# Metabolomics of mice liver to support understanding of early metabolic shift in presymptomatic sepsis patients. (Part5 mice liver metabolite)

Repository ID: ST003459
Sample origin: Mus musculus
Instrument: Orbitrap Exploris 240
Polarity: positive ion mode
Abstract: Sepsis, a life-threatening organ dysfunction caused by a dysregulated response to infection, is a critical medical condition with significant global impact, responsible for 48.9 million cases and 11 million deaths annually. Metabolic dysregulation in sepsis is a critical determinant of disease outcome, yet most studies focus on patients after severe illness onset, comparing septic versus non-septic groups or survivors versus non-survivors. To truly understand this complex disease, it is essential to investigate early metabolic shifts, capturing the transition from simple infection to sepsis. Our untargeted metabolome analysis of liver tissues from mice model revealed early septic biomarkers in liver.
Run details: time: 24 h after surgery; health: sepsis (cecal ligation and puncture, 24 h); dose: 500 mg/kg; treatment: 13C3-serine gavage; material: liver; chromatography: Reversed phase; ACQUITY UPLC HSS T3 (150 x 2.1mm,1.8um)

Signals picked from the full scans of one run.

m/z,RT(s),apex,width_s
186.124,269,1.3e6,3
318.177,269,7.4e5,3
388.255,269,5.7e5,3
323.154,269,4.9e5,3
407.207,269,3.8e5,3
361.244,269,2.2e5,2
331.234,270,1.4e6,2
667.078,270,1.0e6,3
371.240,270,9.4e5,3
217.118,270,8.2e5,3
227.103,270,7.4e5,3
336.711,270,5.6e5,3
450.238,270,4.9e5,2
68.129,270,4.9e5,2
130.050,270,4.4e5,3
295.129,270,4.2e5,3
116.071,270,3.9e5,15
484.117,270,3.1e5,2
245.113,270,2.3e5,3
635.142,270,2.1e5,3
249.108,270,1.1e6,3
289.151,270,4.7e5,3
195.459,270,3.3e5,3
84.044,270,2.6e5,15
214.634,271,6.0e5,3
428.261,271,2.2e5,3
438.234,271,2.0e5,3
204.134,272,1.7e6,2
389.239,272,4.4e5,2
276.101,273,1.6e6,3
187.108,273,1.3e6,3
289.113,273,5.0e5,3
208.653,273,4.1e5,3
251.106,273,4.1e5,3
381.159,273,3.8e5,3
431.261,273,3.1e5,3
288.608,273,2.7e5,3
575.315,273,2.4e5,3
176.092,273,2.3e5,3
317.218,273,1.4e6,3
